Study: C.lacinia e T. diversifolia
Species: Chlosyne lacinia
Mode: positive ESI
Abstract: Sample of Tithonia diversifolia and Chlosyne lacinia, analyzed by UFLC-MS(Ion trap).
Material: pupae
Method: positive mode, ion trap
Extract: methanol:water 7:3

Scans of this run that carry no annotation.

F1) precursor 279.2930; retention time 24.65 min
(133.0541,173)|(149.1336,3332)|(166.9926,526)|(201.1416,738)
(205.1265,3342)|(210.9919,203)|(219.1252,9999)|(221.0230,208)
(232.8971,103)|(237.1532,216)|(243.0866,387)|(261.1796,235)

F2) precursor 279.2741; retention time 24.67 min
(149.0971,5488)|(167.0738,478)|(201.1498,2447)|(205.1408,3784)
(219.0917,9999)|(221.2105,217)|(261.1480,180)|(264.0233,272)

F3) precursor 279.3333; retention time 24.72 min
(149.1143,5717)|(201.0896,1286)|(205.0945,1399)|(219.1472,9999)
(221.1170,430)|(223.1139,425)|(237.2666,754)|(243.3041,239)
(261.2419,529)|(263.1793,450)

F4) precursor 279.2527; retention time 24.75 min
(145.1480,271)|(149.1056,3183)|(189.1791,184)|(201.2173,1409)
(205.1212,1420)|(211.0233,313)|(219.1344,9999)|(243.1750,178)

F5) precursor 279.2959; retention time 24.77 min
(149.1341,5751)|(149.9515,890)|(167.1170,229)|(191.1795,257)
(201.0935,1301)|(205.1038,1697)|(219.1369,9999)|(221.1789,206)
(223.1799,231)|(236.9289,153)|(256.0545,136)|(259.0961,569)

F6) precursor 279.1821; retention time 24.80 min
(149.0931,5898)|(191.1791,436)|(201.1332,1418)|(204.7792,129)
(205.1583,2278)|(215.2286,387)|(219.1362,9999)|(238.0849,112)
(249.0552,188)|(251.0544,637)|(255.0857,462)|(261.0227,110)

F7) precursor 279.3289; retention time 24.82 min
(149.1252,3366)|(191.0540,101)|(195.1482,147)|(201.1342,1931)
(205.1629,1813)|(207.0233,206)|(219.1374,9999)|(243.1315,320)
(261.2730,114)

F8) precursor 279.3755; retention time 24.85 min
(111.0859,217)|(131.1483,747)|(141.1170,497)|(149.1092,4741)
(201.1877,500)|(205.1381,2658)|(219.1091,9999)|(219.9927,579)
(225.1167,393)|(233.2382,455)|(243.1785,263)|(263.2476,1031)

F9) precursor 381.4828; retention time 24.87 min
(131.1501,523)|(157.1658,779)|(163.1821,2107)|(169.1985,2842)
(173.1930,836)|(179.1522,961)|(181.2037,3093)|(183.1425,874)
(184.2157,1014)|(187.2134,1528)|(189.1973,526)|(197.1637,3281)
(199.1926,879)|(201.1412,1374)|(203.2333,906)|(205.2112,844)
(215.1933,9555)|(225.1381,3530)|(229.1745,577)|(233.1537,787)
(243.2226,9970)|(247.2298,1686)|(257.1454,509)|(261.2040,9999)
(275.1922,3493)|(279.2117,2551)|(293.2673,1461)|(363.3185,688)

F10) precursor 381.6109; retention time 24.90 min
(159.0947,483)|(163.1238,922)|(165.1286,665)|(169.1993,1304)
(173.1247,564)|(179.1489,1334)|(181.1940,3327)|(183.1403,547)
(187.1802,1476)|(189.1899,879)|(197.2069,2890)|(199.1745,1516)
(201.1368,1749)|(203.1777,1163)|(205.2450,1305)|(215.1498,6205)
(219.1410,690)|(225.1959,2556)|(233.1262,1198)|(243.1624,9169)
(247.2349,1615)|(257.1847,922)|(261.1671,9999)|(275.1872,3737)
(279.3088,857)|(293.1848,1846)|(325.3984,498)|(363.2555,691)

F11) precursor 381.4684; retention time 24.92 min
(149.1729,909)|(161.1793,1627)|(165.1284,659)|(169.1697,1556)
(171.1499,558)|(173.2016,1770)|(181.1797,2612)|(187.1986,1255)
(189.1895,1190)|(197.1593,4265)|(199.2461,1598)|(201.1345,1954)
(203.1532,666)|(205.1990,636)|(215.1739,6332)|(223.0858,547)
(225.1584,3615)|(229.1716,526)|(233.2176,1673)|(243.1503,9374)
(247.2050,1181)|(261.1873,9999)|(275.2119,4267)|(293.2147,1942)
(313.1943,933)|(322.2126,524)|(349.1602,541)|(364.2106,486)

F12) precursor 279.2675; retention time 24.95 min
(149.1212,6269)|(165.0511,116)|(167.0231,841)|(169.2102,178)
(201.1400,2317)|(205.0867,2820)|(215.2107,691)|(219.1170,9999)
(223.0673,226)

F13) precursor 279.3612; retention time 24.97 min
(133.0854,579)|(149.1498,8373)|(150.0857,449)|(181.2107,249)
(201.1317,2088)|(205.1442,4914)|(219.1422,9999)|(223.0856,464)
(233.1796,703)|(235.0230,265)|(237.2108,302)|(243.2187,498)
(258.9316,287)

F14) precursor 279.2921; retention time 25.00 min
(149.1631,7216)|(159.0353,903)|(201.0799,1946)|(205.1655,3293)
(215.2107,307)|(219.1574,9999)|(222.1478,370)|(225.1790,233)
(233.1794,300)|(243.2415,240)

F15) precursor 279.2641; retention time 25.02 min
(145.0856,885)|(149.1344,9027)|(153.0550,214)|(167.1164,355)
(201.1168,429)|(205.1047,4531)|(215.1483,466)|(219.1221,9999)
(234.8671,607)|(237.0549,249)

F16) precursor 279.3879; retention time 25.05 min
(149.1212,4035)|(167.0953,161)|(191.1795,244)|(191.9605,101)
(201.1102,1195)|(204.2493,125)|(205.1160,2593)|(219.1119,9999)
(221.1713,109)|(223.2307,272)|(233.1164,162)|(243.1169,107)
(261.2218,573)

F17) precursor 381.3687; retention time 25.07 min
(135.1599,532)|(145.1257,807)|(149.1869,583)|(165.1620,509)
(169.2006,2019)|(179.1512,2319)|(181.1905,2021)|(183.0857,492)
(184.1156,545)|(187.1476,1294)|(189.1368,1003)|(193.0886,776)
(197.1847,4423)|(199.1706,1852)|(201.1523,3501)|(215.1929,5971)
(217.2310,567)|(221.1439,852)|(225.1577,3413)|(233.2013,843)
(243.1697,9999)|(247.2669,2116)|(257.2709,433)|(261.2101,5390)
(275.2693,2776)|(279.2596,1122)|(293.2839,1597)|(358.0231,418)

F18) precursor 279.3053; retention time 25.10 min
(95.0851,171)|(149.1016,3864)|(158.1797,201)|(163.2107,216)
(191.1819,320)|(201.1734,1554)|(205.1818,779)|(208.1480,240)
(217.0856,110)|(219.1359,9999)|(243.2529,444)|(250.1794,142)
(270.2108,322)

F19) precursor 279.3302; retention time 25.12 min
(149.1345,7114)|(187.2056,658)|(201.0722,1034)|(204.8954,1041)
(205.1449,3613)|(219.1502,9999)|(220.0848,209)|(223.2107,495)
(237.2107,948)

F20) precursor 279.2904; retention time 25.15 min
(133.0543,217)|(149.1301,4892)|(191.0852,209)|(201.1398,1645)
(202.1169,321)|(205.1169,3152)|(217.1478,241)|(219.1609,9999)

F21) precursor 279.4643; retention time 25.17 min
(149.1569,3056)|(167.0696,127)|(173.2047,210)|(201.0419,1449)
(202.0547,168)|(205.1157,1415)|(219.1406,9999)|(255.8358,182)
(261.1500,211)

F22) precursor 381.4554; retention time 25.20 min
(145.1666,1052)|(159.2012,1440)|(161.1850,818)|(162.8236,551)
(165.0745,436)|(166.1049,582)|(169.1304,529)|(181.2176,3781)
(189.1021,583)|(193.2025,402)|(197.1514,2447)|(199.1645,1371)
(201.1447,2337)|(205.2471,543)|(215.1499,8373)|(225.1815,3564)
(229.2422,491)|(243.1617,9999)|(245.1980,615)|(247.2656,1022)
(257.2334,607)|(261.2527,7382)|(275.1414,3210)|(279.1849,1649)
(293.1901,3459)|(308.1170,769)|(321.2105,454)|(363.2471,748)

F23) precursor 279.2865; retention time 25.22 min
(149.0789,5620)|(170.0214,152)|(191.2474,621)|(201.0925,1028)
(205.1053,2126)|(215.1174,232)|(219.1318,9999)|(223.1906,269)
(233.1301,554)

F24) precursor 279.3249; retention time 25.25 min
(147.1484,129)|(149.1116,5678)|(152.9920,224)|(165.1481,138)
(201.1296,2871)|(205.0821,1677)|(219.1219,9999)|(249.3037,112)
(261.1362,613)

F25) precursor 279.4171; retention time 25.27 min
(149.1151,4123)|(173.1171,139)|(201.1175,2127)|(205.1282,2961)
(215.2420,159)|(219.1546,9999)|(223.1792,215)|(237.2106,271)
(243.1934,399)|(261.2567,172)|(270.0857,320)

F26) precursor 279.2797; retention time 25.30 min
(149.1099,6274)|(173.1485,152)|(191.2422,254)|(201.1581,3183)
(205.1012,4006)|(205.2474,495)|(219.1141,9999)|(223.1481,475)
(233.1228,885)|(238.2101,225)|(243.1302,495)|(261.1795,626)
(262.1797,259)

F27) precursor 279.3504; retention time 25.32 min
(149.1468,3122)|(191.0590,287)|(201.1398,155)|(205.1316,1846)
(219.1546,9999)|(223.1520,296)

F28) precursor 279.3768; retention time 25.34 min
(149.1384,3288)|(157.0544,232)|(201.0759,1399)|(201.2325,252)
(205.1463,1183)|(215.2101,143)|(217.1794,315)|(219.1053,9999)
(220.1817,236)|(221.1633,637)|(222.9915,254)|(237.1172,328)
(237.8046,173)|(262.1480,181)

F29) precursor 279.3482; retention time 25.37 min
(149.0989,7680)|(167.0855,233)|(190.1164,118)|(191.0543,380)
(201.1166,1605)|(204.8768,495)|(205.1314,1770)|(219.1149,9999)
(220.8814,439)|(233.2731,311)|(261.2480,1846)

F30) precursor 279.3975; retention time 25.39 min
(149.1128,3371)|(167.1171,305)|(191.1479,263)|(201.0855,2324)
(205.1518,3154)|(219.0922,9999)|(243.1171,284)

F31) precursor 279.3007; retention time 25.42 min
(149.1210,5947)|(173.1483,483)|(179.1481,384)|(199.1170,451)
(201.0891,2136)|(204.8779,1241)|(205.1147,1360)|(219.1583,9999)
(223.2166,168)|(233.2026,482)|(261.1480,235)

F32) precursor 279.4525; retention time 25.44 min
(149.1141,5073)|(191.2420,204)|(201.1572,2778)|(205.1023,2395)
(205.9296,210)|(219.1311,9999)|(220.1727,172)|(223.2485,171)
(233.0930,242)|(234.2421,142)|(239.0231,172)|(255.9608,110)
(261.1501,361)|(264.0233,331)

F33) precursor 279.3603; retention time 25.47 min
(80.9916,163)|(149.0990,3984)|(194.1165,231)|(201.0531,399)
(205.2035,2108)|(207.1483,243)|(215.1517,603)|(219.1145,9999)
(223.2318,693)|(255.9605,138)

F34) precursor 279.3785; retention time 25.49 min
(113.1482,455)|(149.0959,9999)|(179.1794,391)|(191.0856,721)
(201.0982,2734)|(201.2120,324)|(205.0880,2531)|(219.1327,7211)
(223.2418,171)|(237.1794,275)|(241.0231,320)|(261.2666,767)

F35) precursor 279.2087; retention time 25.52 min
(149.1335,7568)|(172.1480,207)|(173.1795,210)|(185.9606,426)
(191.1170,210)|(201.1404,2710)|(204.8587,685)|(205.1202,3174)
(215.2395,104)|(219.1208,9999)|(223.1479,262)|(236.8350,205)
(238.1159,151)|(243.1485,231)|(260.2733,221)|(262.2418,287)

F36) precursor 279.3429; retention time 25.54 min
(117.1429,360)|(149.0948,5883)|(166.1165,182)|(173.0234,297)
(201.1012,656)|(204.8242,170)|(205.1514,1693)|(219.1322,9999)
(233.0940,727)|(237.8979,471)|(243.1485,337)

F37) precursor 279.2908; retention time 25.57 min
(149.1385,4370)|(173.0858,144)|(194.1482,153)|(201.1581,1097)
(205.0273,2702)|(205.1825,374)|(219.1283,9999)|(223.0836,698)
(237.9607,307)|(243.0853,198)|(251.1793,256)

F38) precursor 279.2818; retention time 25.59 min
(149.1147,6879)|(167.0856,243)|(201.1090,2693)|(205.1555,3130)
(219.1487,9999)|(220.1170,474)|(233.1172,462)|(243.0533,168)
(261.1926,1104)|(263.1797,367)

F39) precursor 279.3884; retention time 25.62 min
(129.1485,119)|(135.0859,125)|(149.1320,5126)|(173.1398,444)
(177.2108,294)|(191.0545,340)|(201.1285,2126)|(202.0857,114)
(204.7668,418)|(205.2277,1218)|(215.2418,343)|(219.1555,9999)
(223.1172,409)|(243.1750,518)|(261.2663,596)

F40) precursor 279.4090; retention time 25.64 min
(149.1349,8876)|(159.0850,118)|(173.1467,127)|(179.1793,283)
(205.1367,4555)|(219.1487,9999)|(220.1787,182)|(243.1483,212)
(257.2732,859)|(261.2000,1379)

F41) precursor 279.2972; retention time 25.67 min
(129.1169,378)|(149.1268,6489)|(167.1479,302)|(201.1345,2263)
(205.1304,1140)|(215.1796,460)|(219.1035,9999)|(219.2399,997)
(220.2722,133)|(261.2856,383)

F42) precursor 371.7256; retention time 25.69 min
(131.1474,168)|(147.1854,9999)|(201.2027,393)|(205.1166,299)
(234.9299,214)|(240.9877,174)|(241.2957,3972)|(245.3040,156)
(248.1795,576)|(258.8069,608)|(259.2767,4836)|(325.0969,182)
(329.1796,942)|(330.1482,328)|(335.9608,208)|(353.3665,153)
(354.9629,283)|(355.2826,795)

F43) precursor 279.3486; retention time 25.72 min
(149.1140,9999)|(173.1251,659)|(201.1566,1523)|(205.1923,1999)
(219.1384,8329)|(220.0546,379)|(223.1792,220)|(261.1709,709)

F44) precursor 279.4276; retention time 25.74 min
(149.0665,3591)|(179.1478,205)|(195.2107,179)|(201.1533,1406)
(205.1065,2378)|(209.1795,434)|(219.1119,9999)|(237.0855,296)
(250.2733,143)|(264.2108,141)

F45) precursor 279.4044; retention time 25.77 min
(81.1123,342)|(149.1253,9340)|(180.9296,319)|(201.1471,2868)
(204.8699,1334)|(205.0984,2158)|(215.2731,247)|(219.1402,9999)
(261.3045,225)

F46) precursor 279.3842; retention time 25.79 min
(149.1109,4121)|(191.2106,724)|(201.1505,1050)|(205.1017,3044)
(215.2521,357)|(219.1072,9999)|(223.2107,433)|(233.1216,906)
(237.1171,690)|(238.0857,569)|(243.1008,1145)|(249.1790,229)
(261.1184,352)

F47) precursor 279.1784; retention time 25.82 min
(149.1051,6293)|(164.0856,388)|(167.0799,447)|(191.2421,115)
(201.0812,1311)|(205.0200,1235)|(205.2319,310)|(215.1819,878)
(219.1224,9999)|(223.1791,315)|(242.0860,171)|(243.2765,617)
(253.1172,813)

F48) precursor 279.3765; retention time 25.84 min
(149.1243,3567)|(163.1483,286)|(167.0544,147)|(183.0232,279)
(193.1481,189)|(195.1793,101)|(201.1044,2062)|(202.1792,134)
(203.1478,177)|(204.8101,444)|(205.1243,2724)|(217.1174,129)
(219.1384,9999)|(221.1790,159)|(233.1774,105)|(259.0234,227)
(261.2976,268)

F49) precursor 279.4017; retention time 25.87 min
(149.1026,4357)|(165.1793,255)|(167.1798,122)|(169.2107,643)
(175.1795,238)|(190.0850,101)|(201.1211,3303)|(205.1192,2383)
(219.0896,9999)|(243.2419,469)|(261.3037,101)

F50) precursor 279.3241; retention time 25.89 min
(149.1198,4941)|(167.1501,1154)|(173.1163,101)|(174.2108,289)
(197.1482,231)|(201.1316,2258)|(205.1179,4440)|(219.1343,9999)
(249.1475,158)|(260.3038,273)|(261.2751,571)

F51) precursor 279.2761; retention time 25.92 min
(149.1575,5624)|(201.1537,760)|(204.8170,587)|(205.1039,1516)
(211.0545,350)|(219.1587,9999)|(221.0546,158)|(251.0856,218)
(261.2191,260)
